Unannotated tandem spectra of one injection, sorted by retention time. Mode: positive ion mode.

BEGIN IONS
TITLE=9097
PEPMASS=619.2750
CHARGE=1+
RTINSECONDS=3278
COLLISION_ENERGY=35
601.3373 100
273.1865 84
317.1557 47
602.3413 38
315.2259 35
583.3582 30
299.1759 25
228.1788 23
258.1797 21
584.3165 15
256.1942 13
211.1541 12
255.0938 12
242.1700 11
227.2534 11
243.1427 11
283.2583 10
274.2878 10
END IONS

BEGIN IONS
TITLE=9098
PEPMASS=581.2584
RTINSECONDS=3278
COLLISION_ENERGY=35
563.3627 100
537.1728 55
405.1770 45
562.2353 34
404.4608 23
553.5602 21
521.1851 18
243.2457 17
446.8477 16
491.0204 14
419.3842 13
261.1824 12
271.1217 11
469.2958 11
540.6285 11
333.2816 10
538.5460 10
225.1734 9
END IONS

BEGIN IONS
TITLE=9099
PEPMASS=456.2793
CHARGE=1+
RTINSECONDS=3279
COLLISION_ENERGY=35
294.9152 100
438.3330 90
439.0140 76
306.9028 71
258.8858 53
437.4713 37
276.9924 15
440.3696 11
276.2706 9
323.1368 9
414.6568 8
420.4284 8
162.9406 8
412.2529 7
410.3073 7
132.9243 7
241.2193 6
388.9699 6
END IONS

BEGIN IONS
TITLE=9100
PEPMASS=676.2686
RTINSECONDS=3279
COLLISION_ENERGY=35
643.3804 100
644.2936 87
657.4932 8
658.3453 7
END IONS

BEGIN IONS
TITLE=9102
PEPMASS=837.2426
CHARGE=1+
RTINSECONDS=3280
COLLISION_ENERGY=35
301.1111 100
549.1757 94
286.1707 11
463.1187 10
589.3959 7
258.0613 6
505.1077 6
751.2404 4
819.0126 4
END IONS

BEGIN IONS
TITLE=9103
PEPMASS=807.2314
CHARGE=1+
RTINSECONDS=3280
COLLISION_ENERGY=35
271.0872 100
519.2150 99
559.2342 10
789.2800 6
433.1208 5
289.1800 5
END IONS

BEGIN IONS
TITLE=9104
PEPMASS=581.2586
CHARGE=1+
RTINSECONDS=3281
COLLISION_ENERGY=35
563.3801 100
562.4850 70
537.1019 60
405.1838 48
434.3219 46
243.2427 34
514.9871 24
261.2676 22
404.4861 21
545.2320 18
572.9995 18
553.2371 17
535.1973 16
499.7020 14
551.8123 14
297.1571 12
333.1890 11
399.2369 11
END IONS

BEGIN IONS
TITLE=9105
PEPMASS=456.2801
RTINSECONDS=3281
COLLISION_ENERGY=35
438.4843 100
294.9966 89
439.3180 38
307.1005 36
258.9866 34
437.2209 19
437.8240 16
447.0035 13
258.2863 12
277.2404 11
162.9115 9
240.9918 7
144.9175 7
410.4328 6
414.4106 5
411.2527 5
419.0921 4
419.7809 4
END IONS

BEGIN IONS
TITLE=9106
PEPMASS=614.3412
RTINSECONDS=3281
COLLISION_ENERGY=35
596.4876 100
595.5651 95
570.3991 67
573.0280 31
569.4811 30
597.3990 29
582.4243 26
581.4816 26
470.3301 23
577.7238 23
554.3172 19
434.1553 16
469.4776 16
512.7198 16
525.4487 15
480.1532 15
565.2934 14
552.2275 14
END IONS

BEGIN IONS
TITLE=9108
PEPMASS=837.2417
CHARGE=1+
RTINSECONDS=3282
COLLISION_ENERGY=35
301.1257 100
549.1535 90
286.1437 10
589.1993 9
463.1492 8
258.1231 5
END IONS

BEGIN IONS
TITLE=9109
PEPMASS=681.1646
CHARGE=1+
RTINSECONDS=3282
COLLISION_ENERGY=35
301.0917 100
549.1548 51
286.1725 8
595.2292 6
505.0833 4
463.2314 4
END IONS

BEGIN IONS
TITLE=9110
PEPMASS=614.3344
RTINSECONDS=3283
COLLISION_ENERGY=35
596.4457 100
595.3974 86
569.4225 53
604.7847 30
570.3226 23
527.2193 20
441.4093 16
522.1941 15
467.4930 15
585.1880 15
425.0684 14
448.1708 14
430.3430 13
506.1025 13
477.2277 13
394.1122 12
547.9375 12
421.4210 12
END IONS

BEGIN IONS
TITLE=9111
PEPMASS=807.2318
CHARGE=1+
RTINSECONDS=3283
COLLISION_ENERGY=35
519.1757 100
271.0980 100
272.0901 49
520.2577 42
560.3184 13
289.2219 11
559.3508 10
789.3873 8
434.1373 7
597.4280 6
433.2028 6
790.2964 5
252.9940 5
END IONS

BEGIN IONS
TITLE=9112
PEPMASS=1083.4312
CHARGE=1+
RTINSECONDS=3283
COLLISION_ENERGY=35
921.1613 100
475.3851 96
573.3423 83
854.2286 43
503.1178 38
953.7629 36
709.6181 36
906.5660 36
879.1353 34
1047.4078 33
344.4037 29
542.4508 29
858.7549 28
1051.6133 26
1029.1504 23
835.0693 21
1000.6152 19
977.6414 17
END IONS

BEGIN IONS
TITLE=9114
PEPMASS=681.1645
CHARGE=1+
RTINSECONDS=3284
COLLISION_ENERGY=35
301.1393 100
549.1374 50
286.1262 11
595.1105 6
463.1437 6
662.4278 5
END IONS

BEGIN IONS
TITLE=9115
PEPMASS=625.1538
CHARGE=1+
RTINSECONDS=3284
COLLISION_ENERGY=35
339.0826 100
287.0637 89
607.3238 82
177.0778 45
581.3887 42
606.3218 40
588.6262 31
329.2180 23
563.3477 19
377.2966 15
320.7760 13
395.2477 13
359.2245 13
491.2081 11
593.5379 11
195.0338 10
592.7108 10
539.2875 10
END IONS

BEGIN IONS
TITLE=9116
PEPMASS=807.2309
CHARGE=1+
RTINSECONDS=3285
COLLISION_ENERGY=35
271.0460 100
519.1736 75
520.2226 48
272.1441 33
289.1803 16
559.2543 15
432.9539 8
789.2278 7
560.3457 5
790.2697 5
253.0185 4
END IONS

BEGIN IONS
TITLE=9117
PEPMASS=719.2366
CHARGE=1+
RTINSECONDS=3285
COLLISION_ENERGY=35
701.1178 100
271.1591 26
585.3149 26
665.3248 18
672.7735 17
557.5570 17
519.3453 16
657.0880 16
556.5624 15
689.2608 14
536.9466 14
686.6220 14
479.2185 13
661.2758 12
699.5743 12
433.1348 12
637.9717 11
630.8334 10
END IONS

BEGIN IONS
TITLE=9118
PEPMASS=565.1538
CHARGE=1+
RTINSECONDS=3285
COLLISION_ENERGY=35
271.1269 100
433.1675 47
316.1542 20
315.1721 13
478.1677 7
403.2704 4
479.2092 4
317.1617 4
END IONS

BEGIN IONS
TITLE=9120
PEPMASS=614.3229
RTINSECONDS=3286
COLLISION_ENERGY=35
596.2454 100
569.4689 65
595.3842 60
597.2669 24
413.3491 21
434.1202 21
451.4763 21
467.4243 19
480.2124 19
355.3242 17
462.4835 17
604.8900 16
366.4084 16
469.2670 15
395.3882 15
577.9792 14
578.9009 14
573.1362 14
END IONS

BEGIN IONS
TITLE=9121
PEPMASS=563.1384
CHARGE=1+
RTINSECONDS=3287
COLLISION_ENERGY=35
315.1547 100
477.1051 29
519.2605 10
545.3421 4
END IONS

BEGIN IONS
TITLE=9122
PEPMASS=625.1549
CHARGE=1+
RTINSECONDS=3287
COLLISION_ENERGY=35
287.1962 100
606.4966 86
607.3557 83
581.4871 81
339.1503 49
177.0562 38
329.1555 32
491.4897 27
589.4228 21
597.4539 19
490.5170 17
321.2330 17
558.6448 14
588.3223 14
592.1594 13
460.9307 13
195.0920 12
608.3670 12
END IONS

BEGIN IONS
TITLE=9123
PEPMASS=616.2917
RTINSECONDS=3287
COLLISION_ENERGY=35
469.3301 100
598.3804 25
597.3774 23
366.2992 9
451.4138 8
571.4808 8
487.3466 5
END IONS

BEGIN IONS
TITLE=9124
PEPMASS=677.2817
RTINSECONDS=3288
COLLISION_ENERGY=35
645.3467 100
659.3504 92
644.2162 50
633.3474 35
658.3597 21
605.3253 14
601.3047 13
641.4564 12
271.1547 11
649.4442 10
642.6251 9
530.1548 8
611.1516 8
512.0540 8
615.4363 8
458.3154 7
314.9877 6
524.2507 6
END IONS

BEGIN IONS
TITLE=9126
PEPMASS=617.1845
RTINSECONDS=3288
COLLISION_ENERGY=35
469.3145 100
599.3629 72
470.4150 26
598.3320 17
451.3625 10
573.4801 6
555.4022 6
366.2347 5
571.3985 5
315.1297 5
581.4080 5
452.2836 4
589.4911 4
END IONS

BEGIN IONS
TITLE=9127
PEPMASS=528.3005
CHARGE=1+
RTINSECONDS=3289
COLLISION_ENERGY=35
510.1998 100
378.6997 79
217.0021 61
347.3348 43
492.3887 36
377.8618 34
496.5146 29
484.3957 22
357.3437 20
509.2718 18
501.3055 15
367.3149 15
202.8887 15
348.3502 13
199.1928 13
365.4457 12
478.1989 11
468.5084 10
END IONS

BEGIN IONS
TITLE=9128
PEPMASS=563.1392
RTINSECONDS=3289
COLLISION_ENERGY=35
315.1415 100
477.0948 27
519.1649 7
END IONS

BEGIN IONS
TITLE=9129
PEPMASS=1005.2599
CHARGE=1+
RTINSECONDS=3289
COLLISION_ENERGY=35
975.1901 100
519.1621 20
987.4458 16
986.4501 11
END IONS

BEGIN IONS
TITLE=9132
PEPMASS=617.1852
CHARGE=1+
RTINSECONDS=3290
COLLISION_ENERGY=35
469.3262 100
599.3466 63
470.4332 21
598.2380 16
451.2532 7
366.1862 6
581.2403 5
571.3630 5
555.3268 4
END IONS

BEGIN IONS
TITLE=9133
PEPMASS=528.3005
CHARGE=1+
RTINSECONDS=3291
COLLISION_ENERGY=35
378.4620 100
217.0062 86
347.3371 59
510.2863 48
509.5931 34
363.0938 24
377.1415 17
483.4691 16
492.1661 15
348.4275 15
199.0242 14
357.2512 11
279.1911 11
431.9075 9
400.3392 8
436.8792 8
381.3700 7
518.2867 6
END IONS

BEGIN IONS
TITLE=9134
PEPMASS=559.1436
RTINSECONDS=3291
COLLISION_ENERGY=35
541.2589 100
540.5089 90
515.0771 49
311.2032 43
515.7101 38
523.1820 30
379.3674 26
434.4265 19
529.2797 18
513.2846 18
375.4294 16
417.3531 14
477.0662 14
518.1152 14
458.0361 13
293.3233 13
498.4468 12
495.1716 12
END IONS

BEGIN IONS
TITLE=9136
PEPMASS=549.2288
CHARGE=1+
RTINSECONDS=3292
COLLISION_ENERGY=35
301.1917 100
463.2352 18
531.1650 14
505.3582 9
417.2855 7
479.3107 5
END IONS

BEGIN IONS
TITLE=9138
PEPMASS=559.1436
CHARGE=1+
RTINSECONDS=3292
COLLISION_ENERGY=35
541.3471 100
540.3121 99
515.3462 84
311.1663 66
434.3817 52
522.4509 40
514.4068 40
473.2609 30
421.1561 27
351.1737 27
523.2375 20
328.9365 19
504.3344 18
528.3232 18
487.5153 18
267.3326 18
396.2922 17
258.2337 16
END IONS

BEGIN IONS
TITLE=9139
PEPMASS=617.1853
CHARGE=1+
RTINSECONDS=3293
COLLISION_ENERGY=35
599.3815 100
470.3684 51
600.4065 43
303.2339 18
469.4795 18
315.1663 17
471.3312 17
308.2812 16
573.3273 15
581.3585 15
452.2750 11
555.3614 9
589.1153 7
582.4031 5
571.4370 5
453.3535 5
449.2787 4
572.4993 4
END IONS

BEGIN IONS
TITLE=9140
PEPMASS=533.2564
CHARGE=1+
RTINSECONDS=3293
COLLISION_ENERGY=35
445.2872 100
446.3522 4
END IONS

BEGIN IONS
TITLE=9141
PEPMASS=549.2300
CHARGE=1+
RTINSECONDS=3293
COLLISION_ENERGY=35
301.1827 100
463.2158 20
531.3182 10
417.3134 7
505.0341 7
479.4267 5
530.4969 5
461.3671 4
END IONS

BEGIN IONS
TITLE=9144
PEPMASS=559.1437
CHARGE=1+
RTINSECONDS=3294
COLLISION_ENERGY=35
541.4343 100
542.3596 57
515.4848 33
531.8362 23
311.3580 20
271.1251 18
523.2961 17
543.0941 17
216.9239 15
428.1087 15
506.0942 14
497.3697 14
381.2113 12
270.0508 12
430.4134 12
528.8793 11
494.8740 11
524.4024 10
END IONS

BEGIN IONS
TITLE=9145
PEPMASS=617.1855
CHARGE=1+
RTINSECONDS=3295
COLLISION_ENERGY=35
599.3400 100
470.3594 57
600.4156 23
471.3584 21
469.1816 18
308.1866 17
315.2601 16
303.1710 13
589.3561 8
452.3232 7
573.3762 6
582.3787 6
581.5684 6
556.3463 5
555.3447 4
316.3115 4
542.3857 4
END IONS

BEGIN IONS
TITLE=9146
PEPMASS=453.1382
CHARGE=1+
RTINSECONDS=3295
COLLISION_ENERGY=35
146.9678 100
291.0911 85
309.1347 19
435.1599 15
434.4771 9
165.0716 7
271.0574 7
351.1490 6
255.1074 5
417.2913 5
289.2116 4
END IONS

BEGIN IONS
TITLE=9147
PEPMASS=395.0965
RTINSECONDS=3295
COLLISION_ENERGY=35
147.0598 100
291.1734 13
377.2586 12
165.0262 5
119.0531 4
END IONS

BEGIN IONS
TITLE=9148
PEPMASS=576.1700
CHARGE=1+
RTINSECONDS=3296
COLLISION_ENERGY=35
395.1328 100
558.5339 57
557.4302 14
END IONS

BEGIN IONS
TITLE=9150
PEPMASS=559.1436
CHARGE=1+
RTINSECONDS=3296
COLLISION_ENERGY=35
541.2294 100
515.2283 57
542.5030 54
541.8536 45
486.8751 38
532.4616 36
530.3492 26
301.1804 25
434.1519 21
312.1334 20
516.3922 19
299.2257 18
498.1685 17
293.2961 15
311.1389 14
513.5677 14
379.1830 14
471.3536 14
END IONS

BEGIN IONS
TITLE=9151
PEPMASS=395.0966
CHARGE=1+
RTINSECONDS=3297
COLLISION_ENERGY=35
146.9271 100
291.1326 12
377.1566 11
165.0395 6
118.9252 5
END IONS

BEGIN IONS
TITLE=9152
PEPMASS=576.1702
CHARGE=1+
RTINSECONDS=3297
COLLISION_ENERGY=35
395.1086 100
558.1839 38
558.8159 36
557.3370 11
END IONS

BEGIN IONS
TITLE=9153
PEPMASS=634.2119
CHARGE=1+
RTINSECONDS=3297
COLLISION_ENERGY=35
452.9797 100
616.5116 85
615.3101 72
571.3364 19
601.1950 16
270.8854 13
291.1712 12
597.4697 9
314.9816 9
589.4980 8
598.3206 6
289.1891 6
313.2844 5
572.2558 5
287.1153 5
541.4677 5
588.2933 5
587.3824 5
END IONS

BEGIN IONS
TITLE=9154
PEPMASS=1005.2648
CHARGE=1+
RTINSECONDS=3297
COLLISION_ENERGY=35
975.1285 100
519.1703 15
987.2535 9
END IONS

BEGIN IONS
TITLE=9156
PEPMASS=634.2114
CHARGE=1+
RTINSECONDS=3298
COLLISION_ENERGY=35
452.9767 100
616.4627 95
615.3467 68
571.2606 20
601.3655 18
589.3780 12
271.0511 12
291.2765 9
572.3190 9
303.2681 7
597.4650 7
583.2219 7
452.2396 6
331.3423 6
598.2690 5
289.1522 5
602.2838 5
559.3883 5
END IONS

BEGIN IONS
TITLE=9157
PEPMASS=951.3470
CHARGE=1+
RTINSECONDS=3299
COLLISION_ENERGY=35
519.2314 100
271.0770 35
933.3955 10
433.1387 9
703.4405 6
685.3196 4
END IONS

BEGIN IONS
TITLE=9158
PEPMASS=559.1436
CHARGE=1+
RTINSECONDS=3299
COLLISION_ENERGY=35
543.4827 100
542.3372 91
517.2243 89
313.1151 55
501.3067 47
498.5380 37
503.3528 36
414.3936 33
475.2087 30
478.3482 27
531.3579 25
487.4826 25
516.3305 22
404.0203 21
398.3890 20
449.0781 19
514.1019 18
417.3465 17
END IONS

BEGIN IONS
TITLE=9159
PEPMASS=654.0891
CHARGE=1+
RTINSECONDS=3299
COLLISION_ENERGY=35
521.1758 100
272.1555 84
271.1565 79
273.1770 68
520.1799 32
559.2067 18
635.2641 16
567.0803 15
519.0847 15
522.1571 9
477.2731 9
274.1616 9
607.8934 7
609.1868 6
636.3237 5
435.4236 5
END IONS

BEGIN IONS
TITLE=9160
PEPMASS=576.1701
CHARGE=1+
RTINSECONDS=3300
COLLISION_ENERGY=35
395.1256 100
558.2337 58
559.4251 29
396.2213 12
533.2388 7
532.1984 6
480.2309 6
504.3414 6
567.3801 5
540.1948 5
END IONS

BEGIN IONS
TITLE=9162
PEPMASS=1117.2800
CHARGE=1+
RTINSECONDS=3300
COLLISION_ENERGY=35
1088.0768 100
937.7673 79
617.3468 52
857.3934 37
1080.6016 31
1084.8508 22
782.5649 21
792.4362 20
555.5107 17
449.2621 15
984.6494 14
935.3364 13
1054.8022 13
1099.4932 13
613.6287 11
724.6436 11
655.2866 8
519.0326 8
END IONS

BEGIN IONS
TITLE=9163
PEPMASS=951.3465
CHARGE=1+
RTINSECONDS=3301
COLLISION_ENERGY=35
519.1584 100
271.1603 33
703.3054 7
433.1523 6
933.5264 6
685.3235 6
932.7898 4
END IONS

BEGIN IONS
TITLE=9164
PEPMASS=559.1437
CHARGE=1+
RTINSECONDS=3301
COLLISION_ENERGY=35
517.3683 100
542.4217 42
543.4456 42
313.2195 29
435.3093 26
353.9669 21
530.0864 21
399.3929 18
524.5002 18
271.2595 17
514.4508 17
552.2780 14
475.3090 13
164.1009 12
241.9681 12
377.8293 12
429.2407 11
553.7495 11
END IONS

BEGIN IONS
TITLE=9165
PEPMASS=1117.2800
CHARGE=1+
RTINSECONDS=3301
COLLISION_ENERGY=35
1100.0212 100
721.8639 39
670.5517 34
815.6974 31
951.2139 26
1073.5649 26
793.6772 25
871.3821 23
1099.0468 23
936.6765 21
618.3793 21
787.7505 19
1101.1079 19
1063.0382 19
568.9451 17
883.8591 17
926.5547 16
939.9084 16
END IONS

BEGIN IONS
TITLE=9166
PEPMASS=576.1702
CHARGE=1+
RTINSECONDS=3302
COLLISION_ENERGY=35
395.0314 100
558.5346 88
396.0991 38
559.5184 22
445.2643 8
533.2272 7
387.0388 5
328.3973 5
472.4431 5
503.2993 5
491.2121 4
490.2205 4
END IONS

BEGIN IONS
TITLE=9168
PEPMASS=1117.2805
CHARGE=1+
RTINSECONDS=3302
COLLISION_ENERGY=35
1081.8071 100
617.4365 71
731.3192 70
652.8091 58
977.8445 43
1082.4277 37
919.6541 34
595.3512 32
351.4062 31
955.4419 27
736.4557 26
569.0071 23
341.2922 23
347.1872 20
561.1418 13
461.3391 12
END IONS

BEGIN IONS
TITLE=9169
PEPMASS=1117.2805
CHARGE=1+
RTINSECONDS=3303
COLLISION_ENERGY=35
617.3276 100
1023.8625 36
491.2206 32
1101.4094 31
1100.4760 29
722.1698 23
431.6542 22
953.6777 20
1074.6625 19
599.2041 19
779.7839 16
1099.8613 13
397.1773 12
1046.9346 11
419.1113 9
1082.0635 8
785.5598 8
559.4240 8
END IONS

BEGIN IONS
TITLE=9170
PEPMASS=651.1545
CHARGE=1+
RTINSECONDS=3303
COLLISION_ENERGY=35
271.0908 100
519.1909 61
433.1684 6
565.1718 6
END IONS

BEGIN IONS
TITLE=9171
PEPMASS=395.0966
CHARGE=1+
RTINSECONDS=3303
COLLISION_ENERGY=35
146.9853 100
148.0427 41
378.1524 13
292.1651 9
291.0991 9
377.1569 8
119.0557 6
END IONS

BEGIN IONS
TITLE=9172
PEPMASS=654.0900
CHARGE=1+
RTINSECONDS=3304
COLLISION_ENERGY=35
521.1738 100
271.0765 91
272.0875 80
273.1581 48
520.3889 34
519.1328 16
522.2009 16
608.0285 15
635.2660 12
567.1401 10
636.1297 8
564.1368 6
435.2451 6
434.4119 5
475.2112 5
590.0098 5
559.1498 5
274.1895 5
END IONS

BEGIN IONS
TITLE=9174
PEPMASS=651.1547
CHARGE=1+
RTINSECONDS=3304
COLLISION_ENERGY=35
271.0621 100
519.1366 59
565.0992 6
433.0658 5
475.1270 4
END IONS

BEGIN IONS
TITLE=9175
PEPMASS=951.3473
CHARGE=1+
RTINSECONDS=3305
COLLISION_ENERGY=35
519.1719 100
271.0974 29
933.2778 7
433.2064 6
703.3814 5
END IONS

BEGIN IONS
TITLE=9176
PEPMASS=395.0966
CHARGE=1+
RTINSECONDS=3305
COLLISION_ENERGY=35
146.9754 100
148.0661 14
377.1367 12
291.0897 12
119.0030 4
END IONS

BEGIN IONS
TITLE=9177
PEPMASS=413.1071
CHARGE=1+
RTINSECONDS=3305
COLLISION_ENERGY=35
395.0648 100
END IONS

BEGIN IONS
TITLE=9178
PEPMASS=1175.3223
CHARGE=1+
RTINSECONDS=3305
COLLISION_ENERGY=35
1079.7316 100
1156.5691 96
1009.4622 95
991.2803 95
1115.9780 95
845.6882 92
1138.6554 90
613.8313 88
542.9210 88
452.4663 86
1040.6970 84
1008.6399 83
595.4486 83
1013.8020 83
615.2607 74
356.9447 71
534.3182 62
576.2117 60
END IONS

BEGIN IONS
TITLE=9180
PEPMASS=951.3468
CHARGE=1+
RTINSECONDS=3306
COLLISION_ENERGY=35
519.1498 100
271.0713 30
433.1058 7
933.2978 7
END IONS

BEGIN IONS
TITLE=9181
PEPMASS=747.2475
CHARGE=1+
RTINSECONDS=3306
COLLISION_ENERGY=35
271.1523 100
433.0720 59
585.3447 21
END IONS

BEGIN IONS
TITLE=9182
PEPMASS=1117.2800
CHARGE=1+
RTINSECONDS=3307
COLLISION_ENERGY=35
1080.7258 100
1042.6053 41
1075.5610 38
349.3586 31
1101.2089 31
1008.3300 31
1017.4521 31
1100.5249 27
1078.2715 26
760.0725 24
675.3768 23
850.7773 21
619.5745 15
780.7834 15
809.0293 12
588.6703 11
496.2764 10
561.1626 10
END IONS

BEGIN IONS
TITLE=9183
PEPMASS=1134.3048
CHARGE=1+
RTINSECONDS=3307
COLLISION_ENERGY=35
1018.4824 100
519.1456 64
1115.1615 57
1116.5645 38
1001.1699 38
957.6312 36
789.4313 34
1103.3174 33
953.3667 32
603.0613 32
953.9916 31
886.3877 26
631.3887 25
463.3835 17
END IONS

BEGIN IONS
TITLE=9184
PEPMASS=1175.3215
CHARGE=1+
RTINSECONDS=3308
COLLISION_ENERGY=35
616.1360 100
760.9453 73
925.1534 73
828.2156 55
1157.2664 54
1131.0822 50
617.1998 43
530.5722 42
907.2339 42
756.8000 39
432.9785 38
978.1573 34
1156.6361 34
597.1069 30
615.0800 27
1010.2175 27
658.6852 27
1054.3850 26
END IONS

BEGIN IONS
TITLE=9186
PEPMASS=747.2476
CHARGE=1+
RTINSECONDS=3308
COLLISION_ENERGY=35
271.0500 100
433.1692 54
585.2552 17
END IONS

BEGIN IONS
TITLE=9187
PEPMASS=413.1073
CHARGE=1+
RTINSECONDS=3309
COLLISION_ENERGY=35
395.0755 100
END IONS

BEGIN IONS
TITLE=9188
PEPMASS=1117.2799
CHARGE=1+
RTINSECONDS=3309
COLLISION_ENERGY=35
1040.8552 100
1072.9410 74
1082.3777 62
600.1937 59
949.6028 54
430.9221 53
1007.9812 45
1074.6692 39
1100.3555 38
989.9257 35
350.0573 35
811.8281 35
617.3979 35
649.1260 34
956.7234 34
832.8878 34
1093.5892 32
928.1368 30
END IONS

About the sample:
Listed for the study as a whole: Petroselinum crispum, blank sample
Acquired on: LTQ-FT (Thermo Fisher Scientific)
Run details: treatment: cultivation shelf grown; organism: Petroselinum crispum; tissue: shoot; cultivar: Paramount
Project: LC-MS analysis of parsley
